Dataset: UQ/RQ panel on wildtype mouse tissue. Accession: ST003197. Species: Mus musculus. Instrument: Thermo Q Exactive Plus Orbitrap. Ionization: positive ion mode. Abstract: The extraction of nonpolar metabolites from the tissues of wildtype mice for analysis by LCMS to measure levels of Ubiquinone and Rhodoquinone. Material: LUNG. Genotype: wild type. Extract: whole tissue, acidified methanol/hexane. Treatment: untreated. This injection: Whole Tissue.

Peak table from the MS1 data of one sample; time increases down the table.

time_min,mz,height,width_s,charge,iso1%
0.73,817.477,2.3e4,3,-,-
0.74,625.518,4.5e4,18,-,-
0.74,859.536,3.4e4,38,-,-
0.74,854.578,2.8e4,7,-,-
0.74,832.505,2.5e4,2,-,-
0.74,811.607,4.7e4,25,-,-
0.74,788.640,4.5e4,2,-,-
0.75,925.512,3.3e4,13,1,58
0.76,830.497,4.8e4,18,1,50
0.76,708.511,4.5e4,10,1,46
0.76,665.463,4.4e4,3,1,22
0.76,856.510,3.3e4,24,-,-
0.76,757.566,3.3e4,15,-,-
0.76,858.519,3.6e4,4,-,-
0.77,692.525,4.2e4,41,-,-
0.77,809.610,3.8e4,35,-,-
0.77,788.649,3.6e4,3,1,50
0.77,876.534,3.4e4,3,-,-
0.77,788.521,3.4e4,5,1,45
0.77,805.585,3.0e4,28,-,-
0.77,817.473,2.5e4,3,-,-
0.77,833.453,2.5e4,3,-,-
0.77,861.525,2.5e4,10,-,-
0.78,788.621,3.7e4,1,1,40
0.78,804.577,6.1e4,89,-,-
0.78,741.528,5.5e4,43,-,-
0.78,773.542,4.1e4,8,-,-
0.78,722.509,3.4e4,24,-,-
0.78,688.527,2.6e4,17,-,-
0.81,817.470,2.3e4,5,-,-
0.81,704.587,5.3e4,1,-,-
0.81,860.529,3.2e4,21,-,-
0.83,858.527,3.4e4,19,-,-
0.83,885.553,2.9e4,16,-,-
0.83,788.530,3.6e4,7,-,-
0.83,854.578,2.4e4,1,-,-
0.83,876.518,3.1e4,6,-,-
0.83,768.781,2.5e4,12,-,-
0.84,773.537,3.0e4,2,-,-
0.84,834.508,3.3e4,20,-,-
0.85,841.571,4.1e4,6,-,-
0.87,704.586,5.0e4,3,-,-
0.88,797.567,6.0e4,2,-,-
0.89,788.653,2.9e4,2,-,-
0.90,704.567,4.3e4,6,-,-
0.90,876.519,2.5e4,2,-,-
0.90,830.490,3.1e4,9,-,-
0.92,789.521,2.3e4,3,-,-
0.92,773.528,2.4e4,1,-,-
0.93,788.648,3.4e4,1,-,-
0.94,832.482,2.4e4,5,-,-
0.94,797.590,2.4e4,4,-,-
0.95,808.582,5.4e4,3,-,-
0.95,832.498,2.6e4,1,-,-
0.95,884.535,2.4e4,6,-,-
0.95,860.529,2.9e4,9,-,-
0.96,876.517,2.4e4,2,-,-
0.98,708.510,4.0e4,9,-,-
0.98,868.474,2.9e4,21,-,-
0.98,788.638,3.9e4,1,-,-
0.99,680.480,3.7e4,6,1,62
0.99,704.565,4.5e4,4,-,-
0.99,807.568,3.0e4,1,-,-
0.99,688.526,2.9e4,14,-,-
0.99,788.623,3.3e4,2,-,-
1.00,830.498,2.4e4,1,-,-
1.01,722.510,2.4e4,19,-,-
1.01,876.517,2.3e4,8,-,-
1.02,819.588,3.1e4,25,-,-
1.03,885.549,2.5e4,15,-,-
1.03,811.613,3.3e4,2,-,-
1.04,808.583,5.6e4,4,-,-
1.04,856.514,3.5e4,9,-,-
1.05,768.263,2.8e4,73,-,-
1.06,808.607,6.0e4,4,-,-
1.06,860.523,2.7e4,1,-,-
1.06,832.483,2.4e4,6,-,-
1.07,704.566,4.0e4,2,-,-
1.07,806.566,6.3e4,1,-,-
1.07,772.535,4.8e4,5,-,-
1.07,858.531,3.0e4,7,-,-
1.08,788.651,3.0e4,1,-,-
1.09,807.570,2.7e4,1,-,-
1.09,830.485,2.7e4,1,-,-
1.11,788.629,3.2e4,1,-,-
1.11,860.529,2.9e4,5,-,-
1.12,708.513,2.8e4,1,-,-
1.12,721.555,3.0e4,65,-,-
1.12,788.653,3.4e4,2,-,-
1.12,832.484,2.4e4,3,-,-
1.15,807.594,3.4e4,7,-,-
1.15,806.566,6.2e4,1,-,-
1.15,808.606,5.8e4,2,-,-
1.15,717.530,2.3e4,16,-,-
1.15,772.549,4.6e4,4,1,35
1.15,763.561,2.8e4,2,-,-
1.16,834.509,2.7e4,7,1,61
1.16,789.520,2.5e4,2,-,-
1.16,830.484,2.4e4,5,-,-
1.16,772.538,4.5e4,3,1,36
